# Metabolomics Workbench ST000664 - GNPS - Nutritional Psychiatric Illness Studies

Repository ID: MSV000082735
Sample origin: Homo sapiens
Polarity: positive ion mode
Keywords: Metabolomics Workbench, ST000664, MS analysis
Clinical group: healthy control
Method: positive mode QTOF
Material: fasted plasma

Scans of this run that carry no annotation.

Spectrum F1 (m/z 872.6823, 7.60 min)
814.630 100
872.678 23
184.073 10

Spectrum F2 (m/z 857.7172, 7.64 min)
799.661 100
184.073 17

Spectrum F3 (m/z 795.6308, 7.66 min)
795.629 100
736.558 21
612.568 11
184.073 3

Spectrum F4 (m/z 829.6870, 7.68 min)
829.677 100
184.073 18
667.642 10
771.610 10
649.630 5
821.644 3
822.655 2
811.683 1
666.632 1
794.650 1

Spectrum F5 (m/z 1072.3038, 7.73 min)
1072.302 100
371.102 14
355.070 14
445.120 10
429.088 10
1037.266 9
503.106 5
281.052 4
341.018 4
519.145 2

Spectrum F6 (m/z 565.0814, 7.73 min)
371.054 100
195.036 25
329.006 12
310.997 5
565.079 5
268.950 3
353.045 3

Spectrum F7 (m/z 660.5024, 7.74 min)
339.291 100
483.385 68
625.521 45
643.528 42
625.478 23
287.238 15
337.270 14
361.273 14
285.167 7
269.226 5

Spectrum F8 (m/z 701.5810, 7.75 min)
701.577 100
59.063 55
495.262 24
439.205 15
551.342 12
184.072 10
549.555 7
122.079 3
495.292 2

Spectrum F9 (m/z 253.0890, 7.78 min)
195.036 100
116.968 68
59.063 45
253.089 12
134.979 6
152.989 4
114.952 2
88.937 2

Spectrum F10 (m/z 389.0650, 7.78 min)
195.036 100
116.968 27
371.055 22
389.065 9
134.978 5

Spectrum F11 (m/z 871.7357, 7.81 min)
813.683 100
184.073 18
871.739 13

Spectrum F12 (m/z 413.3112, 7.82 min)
413.314 100
293.003 30
232.985 27
404.304 22
162.946 18
264.267 14
353.046 11
250.991 5
148.890 4
180.952 4

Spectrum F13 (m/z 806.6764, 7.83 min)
748.619 100
184.074 18
806.670 17
665.588 9

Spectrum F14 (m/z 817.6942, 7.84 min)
817.693 100
759.572 37
184.072 17
186.077 6
185.078 5
758.564 5
813.685 4
799.669 2
626.582 2
782.658 2

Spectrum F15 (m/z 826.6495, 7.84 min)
826.658 100
808.667 17
184.073 13
646.614 6
628.605 5
768.591 4
767.549 3
264.268 2
185.076 2
630.612 2

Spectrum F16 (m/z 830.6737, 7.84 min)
772.619 100
830.674 27
184.073 14
385.275 4
446.338 2

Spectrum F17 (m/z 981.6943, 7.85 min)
787.667 100
981.694 22
184.073 13

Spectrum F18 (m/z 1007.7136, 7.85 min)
813.685 100
1007.710 19
184.074 13

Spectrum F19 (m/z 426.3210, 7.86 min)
426.319 100
417.316 14
264.268 14
162.947 12
222.018 4
404.321 2
118.918 2
184.074 2
240.028 2
417.816 1

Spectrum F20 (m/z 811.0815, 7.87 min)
751.579 100
184.073 67
627.585 60
750.569 18
752.585 16
626.579 11
628.589 8
787.672 8
786.608 6
792.657 4

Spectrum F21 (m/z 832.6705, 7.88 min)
774.634 100
832.659 65
184.073 13
803.122 2
612.608 2
630.616 2
670.630 2

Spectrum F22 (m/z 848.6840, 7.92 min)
790.632 100
184.073 33
789.592 4

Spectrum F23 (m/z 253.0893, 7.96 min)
195.036 100
116.968 70
59.063 42
253.089 11
134.979 5
88.938 3
152.988 3
114.952 2

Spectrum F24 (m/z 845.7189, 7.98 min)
787.666 100
845.714 23
184.073 21
787.588 7

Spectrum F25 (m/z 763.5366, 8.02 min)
195.036 100
184.073 22
116.968 5
185.077 4

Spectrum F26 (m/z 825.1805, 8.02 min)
184.073 100
813.683 22
814.687 20
185.078 7
776.587 5
653.605 4
777.590 4
125.000 3
652.606 3
641.602 2

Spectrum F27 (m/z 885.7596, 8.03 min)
827.686 100
184.073 12
826.656 2

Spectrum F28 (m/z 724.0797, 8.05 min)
724.081 100
426.322 14
617.509 10
426.817 10
417.817 6
339.295 4
313.267 3
426.832 2
417.317 2
556.351 1

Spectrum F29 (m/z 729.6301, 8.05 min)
729.633 100
59.062 12
694.603 7
669.494 6
693.506 5
184.072 5
671.498 2
456.368 2
344.188 2
116.115 2

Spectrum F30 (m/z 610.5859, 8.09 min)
575.515 100
313.273 43
355.072 36
610.583 35
337.273 31
266.999 25
59.063 20
371.054 13
415.026 9
264.269 7

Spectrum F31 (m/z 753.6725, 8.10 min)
753.663 100
693.496 35
633.476 16
321.216 8
59.063 6
694.484 2
591.485 2
377.240 2
694.531 2
339.222 2

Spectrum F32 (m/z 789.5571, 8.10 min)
184.073 100
195.036 98
185.076 11
116.969 6
186.076 4
731.578 2

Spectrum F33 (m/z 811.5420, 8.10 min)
617.506 100
793.669 82
811.548 61
184.073 53
217.018 42
631.618 35
262.252 11
752.586 10
613.609 8
263.256 7

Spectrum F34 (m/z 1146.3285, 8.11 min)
1146.321 100
550.629 18
551.634 18
429.088 13
371.099 12
355.069 10
445.119 7
1111.274 6
503.109 6
519.134 3

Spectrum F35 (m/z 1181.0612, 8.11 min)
612.551 100
577.518 79
551.502 65
586.537 21
339.286 18
313.275 17
595.525 11
883.678 7
802.697 6
569.514 4

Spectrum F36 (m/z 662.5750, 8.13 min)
341.304 100
662.573 69
627.531 44
361.274 18
645.539 16
339.290 14
287.234 14
645.560 11
203.180 10
269.230 7

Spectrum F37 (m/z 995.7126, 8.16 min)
801.680 100
995.707 24
184.073 12

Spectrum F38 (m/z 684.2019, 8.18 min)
684.201 100
429.089 26
341.018 17
355.070 11
221.084 4
281.052 4
266.998 2
207.031 2
400.989 2
489.054 2

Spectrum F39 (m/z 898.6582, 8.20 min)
898.664 100
839.590 16
253.089 14
704.664 5
715.592 4
195.036 4
840.644 2
693.617 1
838.631 1
59.063 1

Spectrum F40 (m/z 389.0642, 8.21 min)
195.036 100
116.968 27
371.055 20
389.064 5
134.978 4

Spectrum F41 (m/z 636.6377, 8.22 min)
618.621 100
636.630 95
601.513 54
339.290 36
264.270 33
619.531 26
337.274 19
59.062 19
554.467 18
282.273 13

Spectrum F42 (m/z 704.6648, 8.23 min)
704.664 100
59.062 11
184.073 5
628.593 3
669.604 1
628.617 1
511.058 1
646.626 1

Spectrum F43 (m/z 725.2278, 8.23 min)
725.233 100
621.033 94
427.012 90
195.036 84
603.020 26
59.062 19
603.046 17
232.983 17
425.334 9
324.917 7

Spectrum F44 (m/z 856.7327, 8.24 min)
856.731 100
838.721 11
791.577 10
796.559 8
798.642 7
761.508 7
780.677 6
184.071 6
773.524 6
618.618 5

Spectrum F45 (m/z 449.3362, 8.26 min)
59.062 100
195.035 26
196.038 13
419.805 11
420.313 9
428.816 8
162.943 7
116.970 7
254.085 4
411.308 4

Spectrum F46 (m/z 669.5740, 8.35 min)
669.577 100
59.063 19
370.355 3
369.357 2
651.640 2
637.041 2
618.010 2
440.966 2
651.670 1
634.559 1

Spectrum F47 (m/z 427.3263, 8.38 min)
427.328 100
418.322 27
162.946 15
264.267 10
222.017 5
376.397 3
184.068 2
322.207 2
232.982 2
418.827 2

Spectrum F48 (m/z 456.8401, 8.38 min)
427.327 100
418.324 31
396.987 16
314.988 12
426.828 12
427.832 11
162.947 11
264.265 11
436.330 10
238.999 7

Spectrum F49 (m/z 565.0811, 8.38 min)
371.054 100
195.035 29
329.008 14
565.081 7
310.995 4
268.951 3
353.049 3

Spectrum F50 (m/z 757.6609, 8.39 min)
757.665 100
184.074 9
59.064 8
722.574 3
697.541 2
361.272 2

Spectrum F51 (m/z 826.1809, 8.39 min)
815.700 100
184.073 57
826.184 24
654.610 19
778.601 15
813.693 12
814.582 9
813.664 9
778.629 8
816.710 7

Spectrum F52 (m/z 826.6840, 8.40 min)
815.696 100
184.074 31
778.607 27
654.614 11
768.585 4
816.690 3

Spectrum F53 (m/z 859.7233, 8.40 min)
801.679 100
859.723 36
184.074 16
756.565 13
619.518 5
837.690 5
801.735 4
799.465 4
794.531 2
828.138 2

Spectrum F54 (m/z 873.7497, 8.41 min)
815.698 100
184.073 17
873.749 14

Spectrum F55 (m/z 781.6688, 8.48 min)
781.658 100
619.524 77
721.483 19
722.484 16
764.530 13
721.580 8
306.276 7
184.072 7
576.503 7
746.617 6

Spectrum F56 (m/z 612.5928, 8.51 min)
577.515 100
264.269 46
313.275 41
339.288 38
595.525 6
594.616 4
265.251 4
595.487 3
579.548 3

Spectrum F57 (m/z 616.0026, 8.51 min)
580.536 100
581.541 28
342.309 12
314.277 10
341.305 9
313.274 9
579.533 3
598.547 3

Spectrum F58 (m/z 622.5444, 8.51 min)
604.601 100
264.269 56
586.590 13
282.280 9
622.537 6
252.268 5
574.590 3

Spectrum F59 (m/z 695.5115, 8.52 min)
695.513 100
635.488 39
580.536 29
323.226 15
295.192 9
313.209 3
341.238 3
379.250 3
351.222 2
397.262 1

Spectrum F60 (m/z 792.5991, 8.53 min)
195.036 100
196.040 15
493.384 10
116.969 6
603.536 4

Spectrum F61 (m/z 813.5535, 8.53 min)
619.526 100
813.546 72
217.018 62
184.074 51
795.688 20
633.634 6
264.267 3

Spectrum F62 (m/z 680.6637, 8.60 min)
680.664 100
663.453 16
59.063 13
607.391 5
551.325 4
604.601 4
495.266 3
622.614 1
620.528 1
621.037 1

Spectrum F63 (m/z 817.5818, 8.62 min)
184.074 100
195.036 67
817.591 22
185.077 16
186.078 6
759.567 5
799.694 4
815.072 3
116.968 3

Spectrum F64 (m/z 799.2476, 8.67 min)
411.045 100
799.243 55
217.018 55
605.074 32
587.055 8
59.063 5
781.081 3

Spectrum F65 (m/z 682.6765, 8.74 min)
682.677 100
59.063 22
665.462 11
609.398 5
665.440 4
624.605 3
619.610 3
647.610 3
608.367 2
383.318 1

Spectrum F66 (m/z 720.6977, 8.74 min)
720.692 100
579.533 13
59.063 9
635.557 3
184.074 3
644.639 3
718.380 2
264.273 1
635.505 1
662.648 1

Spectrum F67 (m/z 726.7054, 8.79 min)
726.701 100
59.062 14
709.524 12
543.483 10
667.504 8
690.654 8
611.554 7
370.355 6
453.336 6
427.386 6

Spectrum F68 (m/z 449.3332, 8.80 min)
59.063 100
255.105 29
195.032 17
59.076 13
196.040 9
195.044 9
431.018 7
197.043 5
278.991 3

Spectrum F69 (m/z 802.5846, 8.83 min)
427.250 100
359.313 83
341.304 58
184.073 56
802.582 32
483.385 21
785.548 11
267.266 10
185.075 9
784.677 6

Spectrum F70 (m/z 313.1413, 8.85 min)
149.022 100
91.056 65
205.086 27
65.041 9
295.221 9
239.074 8
296.201 7
296.128 7
119.080 7
59.061 7

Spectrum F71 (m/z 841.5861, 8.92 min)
647.555 100
841.581 89
217.017 57
184.072 4

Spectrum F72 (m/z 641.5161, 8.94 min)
607.566 100
606.549 31
341.306 24
195.033 10
565.078 8
623.633 6
371.064 4
389.081 3
371.043 3
623.663 3

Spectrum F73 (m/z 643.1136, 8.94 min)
608.566 100
607.562 97
341.304 63
342.308 21
625.575 4
267.268 4
626.579 4
605.614 2

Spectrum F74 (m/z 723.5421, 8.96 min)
723.542 100
663.522 40
323.226 28
341.235 4
379.250 3
397.263 2
607.494 1
706.508 1
681.529 1

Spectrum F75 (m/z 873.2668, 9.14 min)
873.264 100
59.063 7
184.073 6
815.695 2
647.559 2
576.513 1
793.532 1
599.505 1
600.502 1
648.552 1

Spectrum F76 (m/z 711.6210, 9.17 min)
59.063 100
653.661 33
494.441 30
693.678 16
217.017 10
327.235 10
493.431 10
653.474 9
652.642 9
438.374 7

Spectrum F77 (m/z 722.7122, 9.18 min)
722.709 100
59.063 10
646.646 3
369.353 3
607.562 1
705.497 1
720.377 1
664.658 1
704.695 1
264.271 1

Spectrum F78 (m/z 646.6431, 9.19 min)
646.642 100
264.269 26
611.579 21
628.638 7
278.283 4
282.279 4
252.270 3
616.630 2
609.575 2
453.100 2

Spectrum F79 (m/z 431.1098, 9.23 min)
237.082 100
195.035 83
116.967 15
431.110 9
134.978 4

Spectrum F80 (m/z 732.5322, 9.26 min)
647.557 100
732.539 83
670.542 9
184.074 7
641.626 4
369.350 3
696.588 2
107.968 2

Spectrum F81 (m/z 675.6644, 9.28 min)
640.625 100
360.351 38
675.660 11
642.286 9
658.638 6
638.573 4
641.692 3
642.670 3
642.070 3
281.285 2

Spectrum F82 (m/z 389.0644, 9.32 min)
195.036 100
116.968 28
371.056 20
389.066 6
134.978 4

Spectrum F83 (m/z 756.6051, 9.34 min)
756.604 100
696.584 34
337.240 19
355.248 3
397.289 3
714.598 1
416.304 1
721.650 1
551.486 1
184.073 1

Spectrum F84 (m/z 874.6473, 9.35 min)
680.619 100
874.649 81
217.018 48
575.505 3
577.515 2
601.521 2

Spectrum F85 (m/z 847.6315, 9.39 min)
195.036 100
847.633 43
680.617 19
116.966 5
789.622 5
635.598 4
221.086 4
184.075 3
430.380 3
59.063 3

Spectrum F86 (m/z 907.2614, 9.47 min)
907.256 100
430.092 11
429.090 9
355.068 8
221.085 4
281.051 4
356.070 3
184.077 3
341.010 3
356.059 2

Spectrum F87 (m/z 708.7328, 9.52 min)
708.730 100
59.062 12
369.351 11
411.365 5
673.593 5
593.517 4
691.618 4
593.557 3
690.685 3
603.529 2

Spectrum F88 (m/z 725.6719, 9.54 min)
725.667 100
59.063 15
666.469 4
542.488 4
666.491 3
100.113 2
707.708 2
707.729 1
524.462 1
690.627 1

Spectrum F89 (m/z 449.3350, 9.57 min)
59.063 100
449.339 100
195.040 8
197.044 7
116.967 5
321.187 4
196.036 4
171.121 3
272.965 3

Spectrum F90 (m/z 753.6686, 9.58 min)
753.669 100
59.063 12
482.438 2
570.515 1
522.457 1
521.448 1
479.398 1
694.518 1

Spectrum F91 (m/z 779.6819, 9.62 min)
744.621 100
719.583 28
474.330 23
762.627 12
221.045 12
761.741 11
379.286 11
59.063 11
762.658 10
473.322 9

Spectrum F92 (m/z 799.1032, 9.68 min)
411.046 100
217.018 56
605.072 30
799.103 16
587.054 5
393.035 4
781.090 2

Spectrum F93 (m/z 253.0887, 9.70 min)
195.036 100
116.968 70
59.063 42
253.090 12
134.978 6
88.938 3
114.952 3
152.989 2

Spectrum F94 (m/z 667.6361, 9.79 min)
667.640 100
369.352 57
370.356 51
59.063 28
632.558 22
485.386 11
189.161 5
649.633 3

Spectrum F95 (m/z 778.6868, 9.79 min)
778.682 100
743.619 47
507.441 20
522.524 13
535.472 11
473.330 11
521.458 9
221.047 9
761.632 9
519.442 8

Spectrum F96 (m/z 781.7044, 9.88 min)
781.695 100
746.632 14
771.661 7
722.479 6
59.062 5
722.516 5
598.497 5
481.407 3
524.472 3
223.047 3

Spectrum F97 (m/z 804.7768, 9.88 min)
804.774 100
522.524 47
786.763 36
575.502 33
547.471 29
603.534 25
533.457 23
507.437 18
505.418 15
531.439 14

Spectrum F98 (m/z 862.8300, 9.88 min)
575.501 100
862.829 46
603.535 31
577.521 16
549.483 8
845.726 6
563.457 3
589.474 3
59.064 3
565.473 2

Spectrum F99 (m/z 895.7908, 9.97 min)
598.489 100
878.729 93
600.504 92
597.486 47
599.503 44
596.472 30
602.520 26
574.490 18
601.515 13
595.470 12

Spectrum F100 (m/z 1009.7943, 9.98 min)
1009.788 100
924.717 11
929.656 7
59.062 5
949.705 5
949.673 4
815.703 3
195.040 2
927.702 2
905.628 2
